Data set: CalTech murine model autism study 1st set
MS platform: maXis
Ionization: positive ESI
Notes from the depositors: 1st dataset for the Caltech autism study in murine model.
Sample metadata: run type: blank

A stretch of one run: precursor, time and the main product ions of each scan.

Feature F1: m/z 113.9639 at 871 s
strong (>30%): 113.964
medium (5-30%): 90.945

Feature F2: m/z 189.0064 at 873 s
strong (>30%): 98.976 189.007
medium (5-30%): 84.079 100.969 100.990 116.988 119.989 124.113 135.972 138.979 142.998 157.073 161.909 163.018 164.983 165.978 167.988 171.968

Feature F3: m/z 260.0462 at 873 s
strong (>30%): 98.976 158.997 177.004 195.019 237.029
medium (5-30%): 100.979 116.987 140.006 178.011 182.085 198.016 201.016 216.985 218.024 219.018 226.935 235.998 238.885

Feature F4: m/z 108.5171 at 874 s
strong (>30%): 77.001 87.005 96.012
medium (5-30%): 86.008

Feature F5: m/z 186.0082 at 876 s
strong (>30%): 84.962 98.975 116.987 158.010 163.016
medium (5-30%): 107.047 113.964 125.984 129.977 131.966 140.998 143.958 144.001 144.980 145.007 162.991 176.028 181.027

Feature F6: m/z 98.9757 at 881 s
strong (>30%): 98.976
medium (5-30%): 87.006 88.011

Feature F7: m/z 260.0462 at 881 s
strong (>30%): 98.975 159.000 177.008 195.019
medium (5-30%): 116.988 126.028 128.983 134.999 157.980 158.012 177.981 178.009 191.972 200.963 213.000 218.048 235.992 237.030

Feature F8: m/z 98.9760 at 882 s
strong (>30%): 98.975
medium (5-30%): 77.998 87.006

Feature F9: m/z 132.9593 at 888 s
strong (>30%): 86.097 132.959
medium (5-30%): 79.019 87.102 88.040 90.952 100.010 104.009 108.955 113.962 114.993 115.961 121.960 122.040

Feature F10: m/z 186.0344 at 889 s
strong (>30%): 84.959 98.975 140.001 144.980 158.013 163.019
medium (5-30%): 120.977 126.022 127.958 127.973 141.002 143.956 145.009 146.020 161.971 164.032 173.006 186.033

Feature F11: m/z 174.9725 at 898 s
strong (>30%): 90.949 132.958 142.953 150.969 155.976
medium (5-30%): 98.977 100.944 111.985 112.967 113.959 116.986 129.996 131.936 131.948 132.999 149.962 156.986 157.977

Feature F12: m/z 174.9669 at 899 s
strong (>30%): 90.949 98.977 111.984 132.958 142.955 150.969 155.975
medium (5-30%): 99.011 100.944 116.987 130.000 131.932 148.986 149.953 150.011 156.977 157.976 173.082

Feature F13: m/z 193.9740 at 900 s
strong (>30%): 90.948 132.958 142.953 150.971 153.977 155.974 173.985
medium (5-30%): 107.051 109.990 111.982 116.988 149.955 167.034 170.961 171.986 174.986 191.970 192.166
